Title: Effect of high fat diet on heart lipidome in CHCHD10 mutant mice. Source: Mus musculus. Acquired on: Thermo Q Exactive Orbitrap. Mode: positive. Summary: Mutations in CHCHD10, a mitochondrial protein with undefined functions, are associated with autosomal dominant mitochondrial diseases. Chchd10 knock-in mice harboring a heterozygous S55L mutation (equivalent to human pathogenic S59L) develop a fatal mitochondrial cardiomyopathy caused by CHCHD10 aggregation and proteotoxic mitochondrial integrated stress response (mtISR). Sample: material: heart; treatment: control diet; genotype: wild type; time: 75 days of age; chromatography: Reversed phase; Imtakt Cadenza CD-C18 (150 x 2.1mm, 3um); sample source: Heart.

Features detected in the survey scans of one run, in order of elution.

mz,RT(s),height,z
916.7054,1352,5.4e5,-
889.7674,1352,3.4e5,-
647.4595,1353,5.0e6,1
547.4715,1353,3.7e6,1
682.5974,1353,3.2e6,1
708.6112,1353,2.8e6,1
799.6440,1353,2.7e6,1
656.5807,1353,1.7e6,-
720.6867,1353,6.2e5,-
572.5238,1353,3.3e5,-
934.7483,1353,3.0e5,-
832.6997,1354,2.0e6,-
1078.8192,1354,8.4e5,1
908.7859,1354,3.9e5,-
869.7218,1354,3.2e5,-
1006.7826,1354,3.1e5,-
1056.2955,1355,8.2e5,1
850.4976,1356,2.8e6,-
621.6288,1356,1.3e6,1
852.4821,1356,1.0e6,-
883.7181,1356,6.7e5,-
735.4965,1356,2.9e5,-
337.2729,1358,4.8e6,1
833.4707,1358,4.1e6,1
1169.7384,1358,1.3e6,1
813.6849,1358,7.8e5,-
1187.7485,1358,7.6e5,1
367.3201,1358,7.5e5,-
395.3514,1358,5.6e5,-
908.7316,1358,5.2e5,1
935.8070,1358,3.9e5,-
617.5120,1359,3.7e6,1
782.6841,1359,2.2e6,1
781.4566,1359,2.1e6,-
659.5935,1359,1.4e6,1
754.6504,1359,8.6e5,1
1054.2943,1359,8.2e5,1
677.6066,1359,4.7e5,-
756.6670,1359,3.7e5,1
808.7012,1360,2.9e6,1
633.5796,1360,1.9e6,1
851.4806,1360,1.7e6,-
370.4037,1360,6.0e5,-
599.4096,1360,5.0e5,-
659.5592,1360,3.9e5,-
634.5399,1361,3.3e6,1
607.5637,1361,3.1e6,1
784.6403,1361,1.3e6,1
874.7218,1361,1.1e6,1
900.7403,1361,5.1e5,1
675.5348,1361,4.8e5,1
651.5889,1361,4.6e5,-
702.6366,1361,3.1e5,-
690.6737,1361,2.5e5,-
642.6022,1362,4.1e6,1
720.6497,1362,1.7e6,1
369.3356,1362,7.1e5,-
859.4859,1362,4.2e5,-
876.5127,1362,3.7e5,-
368.3236,1362,2.5e5,-
810.5996,1363,3.6e6,1
806.5684,1363,3.5e6,1
786.5994,1363,3.4e6,1
834.5957,1363,3.4e6,-
760.5842,1363,3.1e6,1
788.6137,1363,3.0e6,1
768.5512,1363,1.5e6,1
782.5689,1363,1.3e6,1
341.3042,1363,1.3e6,1
759.6327,1363,1.1e6,-
793.5544,1363,8.4e5,-
837.6173,1363,7.6e5,1
794.5654,1363,7.2e5,-
816.7031,1363,7.0e5,-
614.6218,1363,5.5e5,-
776.5546,1363,5.3e5,-
643.5288,1363,5.2e5,-
676.6574,1363,4.9e5,1
748.5259,1363,4.8e5,-
1014.7870,1363,4.5e5,-
664.5841,1363,4.3e5,-
902.8163,1363,4.1e5,-
876.7999,1363,3.9e5,-
1044.7980,1363,3.7e5,-
686.6141,1363,3.2e5,-
572.5242,1363,2.8e5,-
746.6001,1363,2.5e5,-
620.7064,1365,8.6e5,1
723.7308,1365,6.3e5,1
682.6691,1365,6.1e5,1
591.5695,1365,5.9e5,1
565.5539,1365,5.7e5,-
654.6212,1365,5.1e5,-
907.7762,1365,2.8e5,-
561.4872,1365,2.6e5,-
651.5335,1366,3.1e6,1
587.5035,1366,2.1e6,1
737.7472,1366,1.4e6,1
751.7642,1366,1.3e6,1
694.6803,1366,1.1e6,1
708.6966,1366,9.2e5,1
609.5804,1366,7.0e5,1
934.8033,1366,5.2e5,-
944.7387,1366,4.4e5,-
660.5561,1366,4.0e5,-
383.3301,1366,3.9e5,-
881.7574,1366,3.9e5,1
629.5855,1366,3.7e5,-
613.5180,1366,3.6e5,-
583.5668,1366,3.4e5,-
696.6129,1366,3.1e5,-
849.2895,1366,3.1e5,-
732.6139,1366,3.0e5,-
734.6284,1367,1.9e6,1
1032.8196,1367,1.7e6,1
1129.3145,1367,9.0e5,1
608.6322,1367,8.2e5,1
698.6446,1367,5.6e5,-
923.7672,1367,5.1e5,1
712.6814,1367,4.5e5,-
855.7428,1367,4.4e5,-
661.6106,1367,4.2e5,-
933.7920,1367,4.2e5,-
1031.8182,1367,3.1e5,-
1015.7914,1367,2.7e5,-
760.6428,1368,2.2e6,1
884.7320,1368,1.7e6,1
916.7951,1368,9.3e5,1
1128.3146,1368,7.2e5,-
635.5942,1368,6.9e5,1
796.6998,1368,6.6e5,1
891.7825,1368,5.6e5,-
722.6262,1368,3.9e5,-
746.6631,1368,3.9e5,-
482.4044,1368,3.5e5,-
699.2552,1368,3.0e5,1
678.6388,1368,2.7e5,-
958.8030,1368,2.4e5,-
872.7091,1369,2.2e6,1
1171.7514,1369,6.1e5,1
633.5264,1369,3.0e5,-
340.2920,1369,2.6e5,-
744.6486,1369,2.5e5,-
834.7161,1370,3.8e6,1
835.4855,1370,1.1e6,1
708.6480,1370,8.9e5,1
1058.8299,1370,6.5e5,-
852.5170,1370,5.2e5,-
704.6904,1370,5.0e5,-
1059.8201,1370,4.5e5,1
840.7280,1370,2.8e5,-
1028.8016,1372,1.4e6,1
607.5062,1372,5.3e5,1
656.6170,1372,2.7e5,-
601.4660,1373,7.9e5,-
836.6755,1373,7.8e5,-
699.5930,1373,6.0e5,1
962.7783,1373,5.9e5,1
1054.8165,1373,4.9e5,-
734.5669,1373,4.0e5,-
945.7434,1373,3.3e5,-
647.5958,1373,2.8e5,1
1189.7625,1373,2.6e5,-
1056.8276,1373,2.6e5,-
828.6486,1374,3.9e6,1
910.7480,1374,1.2e6,1
682.6336,1374,1.1e6,1
636.5538,1374,7.8e5,1
820.8447,1374,4.1e5,-
817.7082,1374,3.0e5,-
766.5773,1374,3.0e5,-
822.7524,1374,2.7e5,-
652.6589,1375,2.1e6,1
810.6580,1375,1.3e6,1
936.7630,1375,8.9e5,1
794.6191,1375,6.8e5,-
853.5173,1375,4.2e5,-
661.9500,1375,3.7e5,-
632.5275,1375,3.4e5,-
850.6901,1375,3.3e5,-
565.5653,1375,3.1e5,-
589.5182,1375,2.7e5,-
1182.9235,1375,2.7e5,-
860.7318,1376,4.4e6,1
664.6590,1376,2.5e6,1
684.6123,1376,1.9e6,1
892.7165,1376,1.6e6,1
646.6479,1376,1.6e6,1
837.6790,1376,5.4e5,-
876.7049,1376,3.5e5,-
663.9482,1376,3.4e5,-
1055.8205,1376,3.3e5,-
609.5235,1376,3.0e5,-
660.9512,1376,2.8e5,-
855.7030,1376,2.7e5,-
1035.8160,1376,2.7e5,-
944.8256,1376,2.6e5,-
1069.3478,1377,4.3e6,1
736.6432,1377,3.9e6,1
1068.3472,1377,3.8e6,-
